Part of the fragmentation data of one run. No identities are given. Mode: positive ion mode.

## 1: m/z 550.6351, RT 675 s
550.6289 / 100
550.5351 / 4

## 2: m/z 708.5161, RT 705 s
663.4539 / 100
551.3286 / 90
607.3885 / 89
495.2658 / 56
608.3964 / 45
664.4575 / 44
552.3359 / 29
496.2702 / 16
439.2035 / 11
609.3973 / 9
665.4589 / 9
553.3400 / 6
497.2778 / 6
439.1697 / 6
708.5057 / 5
705.4642 / 5
705.5310 / 4

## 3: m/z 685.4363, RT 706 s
685.4352 / 100
683.4291 / 1

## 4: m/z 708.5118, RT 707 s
607.3917 / 100
663.4540 / 95
551.3287 / 93
495.2671 / 57
608.3943 / 49
664.4562 / 41
552.3317 / 35
496.2649 / 17
609.3985 / 13
665.4611 / 11
439.2084 / 9
553.3398 / 6
497.2698 / 4
708.5083 / 4
552.2613 / 3
495.1545 / 2
607.2656 / 2
440.2045 / 2

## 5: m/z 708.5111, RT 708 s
607.3916 / 100
551.3283 / 99
495.2662 / 86
663.4525 / 81
608.3936 / 47
664.4565 / 46
552.3337 / 41
496.2702 / 21
609.3981 / 11
553.3373 / 11
439.2004 / 10
665.4611 / 8
440.2059 / 5
497.2654 / 4
706.1471 / 2
708.5157 / 2
383.1426 / 2
607.2675 / 2

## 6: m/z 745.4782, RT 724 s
745.4755 / 100
148.9957 / 11
467.2518 / 9
489.2365 / 9
575.5030 / 7
623.4960 / 6
301.2119 / 5
325.2102 / 5
170.9764 / 4
490.2349 / 4
465.2356 / 3
443.2523 / 3
576.5048 / 3
621.4825 / 3
601.5154 / 3
183.0375 / 3
468.2647 / 3
466.2280 / 2

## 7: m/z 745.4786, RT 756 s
745.4754 / 100
148.9971 / 11
575.5025 / 11
301.2119 / 9
489.2381 / 8
467.2524 / 8
170.9783 / 8
443.2552 / 7
325.2129 / 6
623.5053 / 5
601.5203 / 5
468.2569 / 5
621.4810 / 4
599.5137 / 3

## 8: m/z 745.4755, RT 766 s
745.4777 / 100
489.2347 / 10
575.4998 / 8
467.2559 / 8
301.2135 / 7
148.9969 / 6
325.2110 / 6
621.4849 / 5
623.5005 / 4
170.9801 / 4
601.5198 / 4
576.5096 / 4
443.2557 / 3

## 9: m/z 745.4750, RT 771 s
745.4730 / 100
148.9980 / 14
575.5004 / 12
623.5015 / 12
621.4798 / 11
489.2301 / 11
301.2121 / 9
170.9795 / 8
467.2426 / 7
599.5080 / 6
443.2473 / 5
465.2247 / 4

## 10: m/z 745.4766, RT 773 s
745.4755 / 100
149.0003 / 12
575.5029 / 11
489.2338 / 9
623.4996 / 8
467.2497 / 8
301.2123 / 8
621.4880 / 5
601.5082 / 4
170.9790 / 4
443.2526 / 4
465.2391 / 4

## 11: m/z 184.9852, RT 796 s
116.9718 / 100
97.9692 / 67
113.9639 / 46
126.9670 / 30
118.9663 / 29
117.9796 / 24
118.9429 / 23
131.9741 / 17
128.9635 / 15
136.9520 / 14
141.9592 / 11
127.9744 / 10
57.9375 / 9
128.9371 / 9
119.9732 / 7
115.9793 / 7
55.9382 / 6
114.9594 / 5

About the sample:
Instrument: maXis
Sample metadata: method: C18 RP-UHPLC, positive mode, maXis Impact; run type: blank
Project: GFOP - Food - Plate20 fruit/veg
Accession: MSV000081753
